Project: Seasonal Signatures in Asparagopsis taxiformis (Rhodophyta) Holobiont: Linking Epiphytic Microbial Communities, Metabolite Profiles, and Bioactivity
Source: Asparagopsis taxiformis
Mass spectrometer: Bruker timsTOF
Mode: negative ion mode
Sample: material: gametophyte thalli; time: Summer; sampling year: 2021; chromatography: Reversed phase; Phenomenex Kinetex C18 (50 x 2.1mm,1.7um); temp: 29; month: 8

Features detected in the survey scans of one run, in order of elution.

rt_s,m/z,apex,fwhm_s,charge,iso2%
20,362.841,1.2e3,6,-,-
22,438.835,1.3e3,11,-,-
31,160.922,2.8e3,7,-,-
31,420.779,2.5e3,7,-,-
33,230.831,3.3e3,6,-,-
33,120.910,3.0e3,13,-,-
33,280.803,2.9e3,9,-,-
33,369.836,2.8e3,8,-,-
33,376.848,2.7e3,11,-,-
35,180.933,2.3e3,9,-,-
36,288.738,2.9e3,16,-,-
36,304.784,2.1e3,11,-,-
36,179.845,2.0e3,8,-,-
36,267.821,1.5e3,5,-,-
36,181.842,1.5e3,5,-,-
38,284.741,3.2e3,11,-,-
44,198.878,2.1e3,32,-,-
46,228.851,3.1e3,28,-,-
48,232.847,2.9e3,25,-,-
48,534.670,2.4e3,28,-,-
49,359.824,2.4e3,24,-,-
49,214.894,2.1e3,19,-,-
49,361.823,1.7e3,16,-,-
50,248.756,2.0e3,17,-,-
50,212.896,1.8e3,15,-,-
50,532.673,1.6e3,17,-,-
52,344.780,1.8e3,15,-,-
53,254.750,1.7e3,16,-,-
56,296.895,2.6e3,55,-,-
56,518.802,1.3e3,7,-,-
57,456.828,1.2e3,12,-,-
59,398.843,2.4e3,137,-,-
59,478.809,1.2e3,16,-,-
61,196.895,2.4e3,110,-,-
62,274.914,1.3e3,8,-,-
63,354.879,1.4e3,16,-,-
63,220.900,1.3e3,22,-,-
72,238.892,1.5e3,44,-,-
73,376.860,2.1e3,155,-,-
74,378.838,1.3e3,14,-,-
77,278.885,3.0e3,166,-,-
79,200.876,1.2e3,13,-,-
80,226.833,1.1e3,7,-,-
83,198.878,1.2e3,7,-,-
84,336.870,1.3e3,12,-,-
85,456.828,1.3e3,8,-,-
95,318.831,1.6e3,45,-,-
96,220.900,1.6e3,24,-,-
98,260.893,1.4e3,66,-,-
100,318.877,2.7e3,158,-,-
102,228.833,1.4e3,27,-,-
111,420.825,1.8e3,96,-,-
115,228.833,1.4e3,7,-,-
123,440.794,1.4e3,24,-,-
125,220.900,1.3e3,19,-,-
135,238.892,1.2e3,13,-,-
138,346.738,1.2e3,10,-,-
153,226.833,1.3e3,8,-,-
158,220.900,1.4e3,25,-,-
159,141.017,1.6e3,8,-,-
162,420.825,1.6e3,44,-,-
162,318.830,1.4e3,28,-,-
167,122.968,1.2e3,18,-,-
168,260.893,1.7e3,107,-,-
173,228.833,1.4e3,50,-,-
176,238.892,1.0e3,7,-,-
180,141.017,1.4e3,5,-,-
187,141.017,1.4e3,7,-,-
191,300.867,2.0e3,149,-,-
193,198.918,2.7e3,194,-,-
197,228.932,1.5e3,18,-,-
197,344.781,1.4e3,6,-,-
199,194.906,1.8e3,182,-,-
203,220.900,1.5e3,36,-,-
209,250.813,1.8e3,56,-,-
211,344.781,1.5e3,10,-,-
213,220.900,1.4e3,7,-,-
221,250.754,1.7e3,38,-,-
222,252.752,1.6e3,45,-,-
225,248.815,2.3e3,69,-,-
226,224.916,1.1e3,19,-,-
228,296.895,1.2e3,10,-,-
235,141.017,1.6e3,25,-,-
237,334.896,1.6e3,23,-,-
239,276.819,3.2e3,23,-,-
239,272.823,2.9e3,26,-,-
255,206.950,2.2e3,110,-,-
258,420.188,2.1e3,5,-,-
259,292.846,1.3e3,10,-,-
260,144.965,1.3e3,4,-,-
261,138.020,3.2e3,15,-,-
261,179.844,1.4e3,14,-,-
262,290.767,2.7e3,62,-,-
262,141.017,1.3e3,13,-,-
265,294.904,1.9e3,71,-,-
269,144.965,1.6e3,130,-,-
271,296.761,2.7e3,55,-,-
274,282.776,1.9e3,12,-,-
274,284.773,1.6e3,12,-,-
274,198.878,1.6e3,39,-,-
275,334.897,1.7e3,34,-,-
277,200.876,1.5e3,70,-,-
278,226.874,1.7e3,53,-,-
278,181.842,1.1e3,8,-,-
279,438.730,2.3e3,8,-,-
280,440.728,2.2e3,6,-,-
280,290.848,1.8e3,12,-,-
282,292.846,1.5e3,30,-,-
288,548.686,1.5e3,25,-,-
291,143.108,1.8e3,10,-,-
292,145.014,1.3e3,33,-,-
295,116.893,2.9e3,21,-,-
295,209.155,2.9e3,9,-,-
295,253.145,2.4e3,13,-,-
295,114.896,2.2e3,13,-,-
297,207.103,1.8e3,23,-,-
303,141.017,1.4e3,26,-,-
304,181.160,1.7e3,6,-,-
306,348.776,2.2e3,51,-,-
307,302.784,1.9e3,43,-,-
309,342.783,2.3e3,42,-,-
309,490.548,1.7e3,17,-,-
309,504.677,1.7e3,32,-,-
310,333.054,2.9e3,8,-,-
310,288.730,2.1e3,35,-,-
310,492.545,1.7e3,17,-,-
312,394.680,2.0e3,15,-,-
312,179.845,1.9e3,65,-,-
312,200.876,1.5e3,13,-,-
312,596.519,1.3e3,20,-,-
312,300.786,1.2e3,10,-,-
314,388.640,2.1e3,31,-,-
314,375.605,1.8e3,20,-,-
314,294.690,1.8e3,24,-,-
314,386.688,1.4e3,20,-,-
314,452.703,1.2e3,9,-,-
315,436.689,3.2e3,31,-,-
315,422.674,3.1e3,37,-,-
315,282.736,2.3e3,39,-,-
315,181.842,2.0e3,40,-,-
315,373.607,1.7e3,20,-,-
315,758.371,1.4e3,17,-,-
315,386.642,1.2e3,14,-,-
315,241.075,1.2e3,19,-,-
317,274.822,3.0e3,39,-,-
317,240.752,1.9e3,25,-,-
317,244.828,1.8e3,12,-,-
317,221.067,1.5e3,27,-,-
317,770.357,1.4e3,12,-,-
317,438.686,1.4e3,21,-,-
318,195.103,2.7e3,7,-,-
318,231.834,2.5e3,25,-,-
318,608.522,2.3e3,39,-,-
318,292.747,1.9e3,32,-,-
318,429.829,1.6e3,6,-,-
320,414.683,3.3e3,37,-,-
320,450.601,2.7e3,24,-,-
320,450.705,2.1e3,30,-,-
320,610.522,1.9e3,36,-,-
320,222.818,1.8e3,48,-,-
320,603.517,1.7e3,21,-,-
320,601.519,1.5e3,16,-,-
321,288.790,1.6e3,61,-,-
323,296.689,2.9e3,32,-,-
323,462.585,2.2e3,6,-,-
323,300.684,1.7e3,18,-,-
323,508.595,1.5e3,17,-,-
324,298.686,2.8e3,25,-,-
324,506.592,2.0e3,17,-,-
324,290.749,2.0e3,27,-,-
326,243.161,3.0e3,7,-,-
326,389.095,2.3e3,7,-,-
326,440.182,2.2e3,8,-,-
326,238.754,1.8e3,25,-,-
327,333.210,2.2e3,10,-,-
327,506.675,1.4e3,14,-,-
328,309.171,2.4e3,13,-,-
328,504.594,1.8e3,5,-,-
331,182.989,1.2e3,12,-,-
332,244.827,1.1e3,9,-,-
333,188.906,2.0e3,61,-,-
333,380.714,1.6e3,4,-,-
334,328.782,1.6e3,70,-,-
338,394.755,1.3e3,12,-,-
339,224.876,2.5e3,146,-,-
340,292.846,2.2e3,95,-,-
341,226.874,2.0e3,71,-,-
343,164.899,2.2e3,63,-,-
344,514.731,3.2e3,6,-,-
344,508.736,3.1e3,6,-,-
344,509.739,2.6e3,4,-,-
345,438.803,1.5e3,59,-,-
347,472.866,2.2e3,6,-,-
347,239.069,1.6e3,4,-,-
348,203.108,2.1e3,4,-,-
350,239.129,1.7e3,5,-,-
350,436.805,1.5e3,13,-,-
351,468.658,1.8e3,4,-,-
351,179.108,1.6e3,4,-,-
352,151.113,3.2e3,7,-,-
